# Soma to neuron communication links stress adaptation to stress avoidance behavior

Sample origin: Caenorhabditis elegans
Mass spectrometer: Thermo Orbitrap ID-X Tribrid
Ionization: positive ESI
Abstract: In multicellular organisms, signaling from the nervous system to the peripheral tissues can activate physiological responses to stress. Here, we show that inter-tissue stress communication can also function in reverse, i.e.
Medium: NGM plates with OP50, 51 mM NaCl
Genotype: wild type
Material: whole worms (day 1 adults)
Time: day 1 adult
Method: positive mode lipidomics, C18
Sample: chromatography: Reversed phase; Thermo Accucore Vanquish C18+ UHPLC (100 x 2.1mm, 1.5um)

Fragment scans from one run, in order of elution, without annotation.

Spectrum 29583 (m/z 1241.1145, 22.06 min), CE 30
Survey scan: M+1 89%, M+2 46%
175.1483  584
229.2574  482
327.2918  562
329.0691  524
402.8187  586
577.5241  1000

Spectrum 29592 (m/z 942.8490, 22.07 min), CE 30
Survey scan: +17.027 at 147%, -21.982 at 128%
100.7771  735
106.2615  1000
139.2330  759
427.3604  857

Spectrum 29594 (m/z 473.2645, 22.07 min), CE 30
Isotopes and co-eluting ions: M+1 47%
54.0229  363
56.7096  309
59.0603  1000
64.7271  290
88.8208  301
94.8057  291
114.6461  413
289.5891  303

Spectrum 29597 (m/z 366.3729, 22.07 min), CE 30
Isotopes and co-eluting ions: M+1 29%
88.1117  589
148.0985  459
284.2931  602
333.0102  419
366.3748  1000

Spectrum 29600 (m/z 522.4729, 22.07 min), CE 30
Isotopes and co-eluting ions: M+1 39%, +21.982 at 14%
64.3982  421
68.1785  404
79.6135  434
88.1117  1000
121.0325  508

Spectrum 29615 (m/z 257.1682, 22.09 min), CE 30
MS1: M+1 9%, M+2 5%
159.2267  89
175.0904  176
223.7330  94
257.1676  1000

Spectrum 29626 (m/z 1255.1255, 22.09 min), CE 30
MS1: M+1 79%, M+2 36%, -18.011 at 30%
162.1084  834
237.4508  1000
391.3269  786

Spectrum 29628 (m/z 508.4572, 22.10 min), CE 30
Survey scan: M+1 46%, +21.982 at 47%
65.1707  257
67.3662  239
77.3950  248
88.1120  1000
92.4747  261
131.6362  283

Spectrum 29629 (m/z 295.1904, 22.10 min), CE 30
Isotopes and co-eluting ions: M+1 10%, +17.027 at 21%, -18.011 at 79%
55.6408  825
60.7819  877
71.2971  928
105.8710  1000
109.3837  780
148.9296  936

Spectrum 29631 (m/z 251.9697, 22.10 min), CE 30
54.2452  161
62.3060  141
72.1669  157
88.2677  149
94.0339  148
102.1277  1000
217.3918  167

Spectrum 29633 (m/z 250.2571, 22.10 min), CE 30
113.0194  149
118.1225  318
132.1378  1000
133.1418  819

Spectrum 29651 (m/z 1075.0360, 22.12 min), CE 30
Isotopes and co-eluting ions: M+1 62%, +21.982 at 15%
187.5075  937
213.1785  931
239.5543  960
978.2892  1000

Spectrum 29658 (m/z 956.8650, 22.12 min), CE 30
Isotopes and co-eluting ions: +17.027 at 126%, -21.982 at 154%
144.9572  826
155.4255  919
167.3738  981
183.0820  885
253.5269  1000
331.7737  833

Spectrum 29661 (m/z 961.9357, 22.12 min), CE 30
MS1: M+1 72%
150.8468  840
153.0020  880
249.0736  1000
356.9830  942
597.2246  979

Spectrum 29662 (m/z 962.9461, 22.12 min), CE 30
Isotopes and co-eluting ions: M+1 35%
173.3179  894
175.5260  819
214.0000  830
494.4609  861
750.3314  1000

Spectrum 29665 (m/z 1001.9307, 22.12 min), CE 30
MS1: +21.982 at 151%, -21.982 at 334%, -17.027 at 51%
177.6530  973
200.5427  1000

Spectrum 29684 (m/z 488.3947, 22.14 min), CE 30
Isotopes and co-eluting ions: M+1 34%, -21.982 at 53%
57.0872  869
93.0969  873
255.1950  1000
337.3037  922

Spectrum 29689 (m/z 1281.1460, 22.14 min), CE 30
135.1165  645
149.1324  925
163.1480  605
359.8215  590
617.5519  1000
618.5551  789

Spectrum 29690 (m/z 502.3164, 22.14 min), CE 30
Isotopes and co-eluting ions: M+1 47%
57.4717  197
86.6160  200
88.1119  1000
190.0078  196
338.9397  186

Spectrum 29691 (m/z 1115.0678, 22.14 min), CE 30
132.2793  961
336.5486  929
875.5355  1000

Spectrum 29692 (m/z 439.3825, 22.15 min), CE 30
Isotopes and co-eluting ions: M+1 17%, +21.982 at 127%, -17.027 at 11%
89.0595  944
94.9384  851
227.8505  792
239.1490  1000
329.3766  854

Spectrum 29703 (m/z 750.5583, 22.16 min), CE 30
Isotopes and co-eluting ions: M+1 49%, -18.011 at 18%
88.1119  1000
116.4516  21
132.6049  25
247.8048  24

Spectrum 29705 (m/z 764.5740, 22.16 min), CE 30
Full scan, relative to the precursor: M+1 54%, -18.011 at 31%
102.1275  1000
113.1316  24
166.9415  21
169.1722  24
472.1930  26
596.7039  25

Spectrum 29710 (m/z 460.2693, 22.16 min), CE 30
119.0855  392
135.0802  274
159.0652  1000
383.3165  721

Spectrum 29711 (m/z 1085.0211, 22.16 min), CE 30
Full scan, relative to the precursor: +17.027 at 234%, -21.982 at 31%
172.6393  880
178.2040  945
325.4318  881
950.8220  1000
987.7653  982

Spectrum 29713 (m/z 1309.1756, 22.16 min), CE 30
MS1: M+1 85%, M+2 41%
238.7342  775
435.8497  879
462.3423  1000
586.5354  916
734.0607  829
884.4955  952

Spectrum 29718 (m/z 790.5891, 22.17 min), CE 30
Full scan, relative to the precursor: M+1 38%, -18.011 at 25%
89.0599  621
133.0860  1000
169.2010  308
184.0727  786
207.0429  351
637.7135  401

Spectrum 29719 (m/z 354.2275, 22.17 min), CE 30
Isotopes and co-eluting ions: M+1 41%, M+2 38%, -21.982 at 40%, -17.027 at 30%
76.8737  879
133.1494  1000
167.0529  940
221.1185  938

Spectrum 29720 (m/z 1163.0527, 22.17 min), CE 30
167.5074  916
193.9114  1000

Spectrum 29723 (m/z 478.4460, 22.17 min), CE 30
88.1119  1000

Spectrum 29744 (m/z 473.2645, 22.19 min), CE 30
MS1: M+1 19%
59.0424  288
59.0604  1000
314.9125  281
329.8586  261

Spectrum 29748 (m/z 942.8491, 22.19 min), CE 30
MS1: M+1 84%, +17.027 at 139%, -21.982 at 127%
192.8239  1000
297.4884  974

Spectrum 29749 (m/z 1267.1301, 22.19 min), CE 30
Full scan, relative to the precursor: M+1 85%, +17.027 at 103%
134.1394  916
160.1273  901
228.8287  888
253.1704  966
317.2091  1000

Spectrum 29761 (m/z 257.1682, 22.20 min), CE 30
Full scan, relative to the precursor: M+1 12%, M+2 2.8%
101.9022  87
257.1678  1000

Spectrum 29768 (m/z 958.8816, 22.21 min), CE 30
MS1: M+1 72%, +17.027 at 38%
235.0657  1000
265.1842  848
623.5399  927
705.9400  828
731.5189  876

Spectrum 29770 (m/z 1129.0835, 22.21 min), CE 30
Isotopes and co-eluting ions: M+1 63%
171.9168  857
172.8977  868
218.9254  941
241.0902  872
297.9981  854
375.1750  1000
445.9821  920
533.8262  963
655.7015  940
656.4147  965
668.3876  917
687.0656  881
817.3097  883
981.2182  949

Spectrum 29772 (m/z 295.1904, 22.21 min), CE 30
67.0667  831
208.9510  902
220.1434  1000
261.3282  852

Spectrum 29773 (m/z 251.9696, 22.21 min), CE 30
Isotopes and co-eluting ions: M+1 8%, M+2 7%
63.0326  147
102.1277  1000
120.0963  153
139.1349  160

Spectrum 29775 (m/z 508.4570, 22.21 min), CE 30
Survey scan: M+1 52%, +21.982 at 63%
88.1121  1000
160.8157  332
277.1725  383
316.2309  365
324.1964  394
388.8857  323

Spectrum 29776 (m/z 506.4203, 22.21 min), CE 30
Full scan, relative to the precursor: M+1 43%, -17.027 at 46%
54.9022  396
66.2610  385
88.1120  1000
105.8080  437
349.2161  462

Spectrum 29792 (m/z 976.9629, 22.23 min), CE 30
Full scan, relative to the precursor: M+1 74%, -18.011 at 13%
120.3304  809
274.1347  1000
332.4142  848

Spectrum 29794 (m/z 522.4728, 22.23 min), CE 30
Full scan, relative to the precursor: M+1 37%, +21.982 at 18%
88.1122  1000
102.1273  386
124.0631  462
132.0016  365

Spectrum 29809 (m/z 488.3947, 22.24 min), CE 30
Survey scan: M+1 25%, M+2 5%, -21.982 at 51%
60.0235  1000
88.1122  917
122.0960  961
185.9422  841

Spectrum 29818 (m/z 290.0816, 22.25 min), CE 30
106.0854  411
169.9666  407
187.9775  1000
205.9873  563
246.0208  344

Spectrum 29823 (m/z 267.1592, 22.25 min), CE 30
71.5890  877
102.1272  1000
119.7797  859
135.7843  968
145.4092  862
174.0423  926
186.9082  828

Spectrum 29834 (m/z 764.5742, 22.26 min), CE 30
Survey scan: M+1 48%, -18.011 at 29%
86.4371  24
101.4139  24
101.4751  23
102.1275  1000
306.8211  26
314.5966  24
671.9146  28

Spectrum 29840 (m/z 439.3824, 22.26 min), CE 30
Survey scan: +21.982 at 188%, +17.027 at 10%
73.0276  836
104.0665  849
159.1428  882
223.8700  842
251.8566  1000
333.9523  895
410.2526  899

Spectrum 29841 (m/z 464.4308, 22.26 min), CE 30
52.9033  54
57.4368  51
74.0963  1000
88.1119  142

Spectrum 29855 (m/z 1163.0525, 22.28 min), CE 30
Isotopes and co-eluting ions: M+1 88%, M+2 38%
135.8339  884
183.3971  1000
336.0750  914
375.5038  957

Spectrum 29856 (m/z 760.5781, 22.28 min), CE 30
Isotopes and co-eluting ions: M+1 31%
85.0692  520
89.0597  773
133.0860  1000
184.0734  624
208.2267  553
420.3277  599

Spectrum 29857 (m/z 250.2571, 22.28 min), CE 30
54.7323  147
65.7958  133
112.1832  148
118.1228  610
132.1382  1000
133.1415  743
164.5160  147

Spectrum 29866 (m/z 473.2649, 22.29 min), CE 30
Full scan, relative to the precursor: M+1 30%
59.0603  1000
88.1121  313
97.0247  211
102.1276  221

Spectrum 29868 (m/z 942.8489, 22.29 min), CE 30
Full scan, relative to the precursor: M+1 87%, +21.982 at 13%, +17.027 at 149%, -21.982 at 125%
130.0109  856
293.2661  977
499.3013  1000

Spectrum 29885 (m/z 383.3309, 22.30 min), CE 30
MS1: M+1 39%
51.6503  172
109.1010  171
383.3276  1000

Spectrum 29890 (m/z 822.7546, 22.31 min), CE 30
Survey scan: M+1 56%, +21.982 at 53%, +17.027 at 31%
95.0858  610
144.0255  565
184.0736  648
186.0817  569
214.0841  599
247.9412  600
261.2065  585
292.2005  646
397.1459  591
563.5070  1000
601.2798  582
669.1262  605
746.4146  582
799.0713  592

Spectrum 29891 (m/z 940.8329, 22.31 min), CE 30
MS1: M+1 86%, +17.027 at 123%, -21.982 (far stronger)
112.3971  851
130.1888  983
133.6101  1000
191.4296  841
267.9724  919

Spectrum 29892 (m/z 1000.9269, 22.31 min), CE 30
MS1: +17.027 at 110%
339.3521  988
636.2905  912
677.7301  1000
967.1096  906

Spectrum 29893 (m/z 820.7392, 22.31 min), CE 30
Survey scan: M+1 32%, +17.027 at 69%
120.0185  893
126.8831  922
232.1457  854
234.1460  938
317.1606  1000
325.1201  855
338.9326  870
412.0883  843
449.4281  849
567.3757  837
570.7854  922
571.2784  886
651.8221  887
728.6117  897

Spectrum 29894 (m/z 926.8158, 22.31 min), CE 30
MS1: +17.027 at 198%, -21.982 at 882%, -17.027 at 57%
127.0190  882
127.0783  1000
289.1977  805
890.2085  915
912.6630  836

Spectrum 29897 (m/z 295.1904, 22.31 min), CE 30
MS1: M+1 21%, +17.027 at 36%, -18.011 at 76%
62.9726  861
88.0628  879
106.0369  1000
129.9864  898
132.8569  949
210.0708  912

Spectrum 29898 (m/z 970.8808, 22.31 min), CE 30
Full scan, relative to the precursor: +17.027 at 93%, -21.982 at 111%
114.7449  976
147.7718  834
189.0402  1000
483.0005  925

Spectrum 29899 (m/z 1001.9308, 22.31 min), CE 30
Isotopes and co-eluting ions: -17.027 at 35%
140.2024  988
154.8032  1000
161.3315  974
270.9964  957
385.0731  910

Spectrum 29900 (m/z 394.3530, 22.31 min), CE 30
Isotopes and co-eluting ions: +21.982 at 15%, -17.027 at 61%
51.0176  893
89.0596  1000
243.8266  998

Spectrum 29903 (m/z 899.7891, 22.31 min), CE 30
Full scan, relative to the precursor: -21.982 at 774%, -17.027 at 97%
329.4129  1000
332.6404  982

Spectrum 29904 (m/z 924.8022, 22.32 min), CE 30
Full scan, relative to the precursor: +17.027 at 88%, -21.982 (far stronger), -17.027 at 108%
174.8392  902
252.2093  1000
267.9279  930
297.4037  870

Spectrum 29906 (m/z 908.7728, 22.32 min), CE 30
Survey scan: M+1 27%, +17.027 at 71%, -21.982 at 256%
207.6542  315
274.8904  367
505.5711  365
908.7809  1000

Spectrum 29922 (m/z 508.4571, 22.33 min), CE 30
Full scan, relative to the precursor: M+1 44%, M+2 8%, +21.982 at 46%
63.0537  306
69.0655  306
88.1119  1000
146.9386  313
287.7868  302

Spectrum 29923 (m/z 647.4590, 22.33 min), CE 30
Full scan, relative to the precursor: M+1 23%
82.9552  177
87.3528  180
93.0196  159
101.1658  163
135.4367  197
647.4608  1000

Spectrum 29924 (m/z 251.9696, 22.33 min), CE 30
66.0235  190
102.1276  1000
152.1282  174
216.0553  167

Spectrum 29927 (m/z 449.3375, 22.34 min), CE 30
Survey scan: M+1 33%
59.0603  1000
69.0607  136
157.8982  160
232.8821  147
244.0493  127

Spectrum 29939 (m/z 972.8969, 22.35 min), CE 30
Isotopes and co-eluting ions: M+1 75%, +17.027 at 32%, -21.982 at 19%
147.8750  910
287.2582  994
378.0311  1000
441.8142  936

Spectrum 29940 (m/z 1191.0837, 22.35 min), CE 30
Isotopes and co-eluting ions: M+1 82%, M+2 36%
177.8845  879
272.9622  767
280.7924  994
329.0565  703
365.1620  806
518.6675  822
980.4457  835
1097.3810  1000

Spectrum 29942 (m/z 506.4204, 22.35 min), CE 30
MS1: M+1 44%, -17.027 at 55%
82.5228  390
88.1114  1000
236.8797  426
260.6892  402
261.1346  478

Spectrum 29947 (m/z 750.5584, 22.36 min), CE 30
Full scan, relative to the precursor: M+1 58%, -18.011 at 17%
88.1120  1000
94.9924  25
261.1867  24
419.1457  23
557.5914  27

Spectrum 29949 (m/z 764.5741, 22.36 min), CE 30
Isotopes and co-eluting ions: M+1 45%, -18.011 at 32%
102.1275  1000
137.0491  25
182.2184  22
334.3119  23
401.4151  22
504.8528  22
584.9244  21

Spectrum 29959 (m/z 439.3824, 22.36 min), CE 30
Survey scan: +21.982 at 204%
65.9951  883
67.5459  1000
89.0591  877
92.3009  793
98.5168  768
265.3646  845
299.0484  747

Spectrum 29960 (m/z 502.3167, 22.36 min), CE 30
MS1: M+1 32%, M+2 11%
63.1880  228
67.4266  205
88.1121  1000
293.4222  222

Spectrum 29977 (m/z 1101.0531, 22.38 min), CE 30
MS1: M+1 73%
118.6798  943
139.9902  857
390.5090  856
1087.9012  1000

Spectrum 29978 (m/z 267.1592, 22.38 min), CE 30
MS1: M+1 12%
69.9765  892
74.1683  1000
98.9834  853
116.3551  955
217.1454  960

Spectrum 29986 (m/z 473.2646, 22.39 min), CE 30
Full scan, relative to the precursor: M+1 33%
59.0604  1000
59.6002  202
89.4869  202
221.1643  225
225.3081  197
237.5056  196

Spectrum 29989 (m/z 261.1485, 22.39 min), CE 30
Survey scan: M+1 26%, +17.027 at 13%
52.7152  1000

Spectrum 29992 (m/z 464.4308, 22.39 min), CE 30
74.0963  1000
88.1121  115
96.6436  48
148.3663  48
178.9561  49

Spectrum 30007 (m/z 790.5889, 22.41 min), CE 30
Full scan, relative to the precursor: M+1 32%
89.0597  842
133.0865  1000
184.0742  687
365.0113  496
484.5739  506

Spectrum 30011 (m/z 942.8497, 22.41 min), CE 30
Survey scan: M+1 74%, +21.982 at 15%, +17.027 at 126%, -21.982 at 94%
140.3928  1000
247.7810  936

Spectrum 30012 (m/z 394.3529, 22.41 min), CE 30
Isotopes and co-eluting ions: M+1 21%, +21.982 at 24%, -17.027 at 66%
118.9047  721
195.1234  1000
334.1668  763
347.8533  615

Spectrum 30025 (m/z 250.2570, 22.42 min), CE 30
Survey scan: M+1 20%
58.4721  136
65.5467  153
84.5964  145
99.5032  136
105.2490  151
118.1226  378
129.4683  143
132.1380  1000
133.1419  944
176.3176  171

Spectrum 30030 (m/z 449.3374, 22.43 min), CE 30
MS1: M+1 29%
53.2000  119
59.0604  1000
111.3431  128
140.3940  125
190.5421  137
231.4238  132
279.5686  126
333.6243  146
399.4479  131

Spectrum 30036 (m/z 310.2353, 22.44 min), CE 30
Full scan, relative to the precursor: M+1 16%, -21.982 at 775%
86.6184  588
91.3758  627
161.1642  543
188.7120  661
310.2379  1000

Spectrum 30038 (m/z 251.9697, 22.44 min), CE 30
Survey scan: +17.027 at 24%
77.8555  231
81.0049  209
101.4998  239
102.1274  1000
134.1172  197
142.5665  231
217.4802  190

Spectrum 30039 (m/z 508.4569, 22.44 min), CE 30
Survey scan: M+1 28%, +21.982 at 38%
71.0965  321
88.1121  1000
118.1229  402
191.9391  344
321.8810  338
382.0699  334
502.9305  386

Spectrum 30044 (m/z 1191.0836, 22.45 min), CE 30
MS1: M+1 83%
268.8591  502
373.2016  464
489.7995  428
917.8156  1000
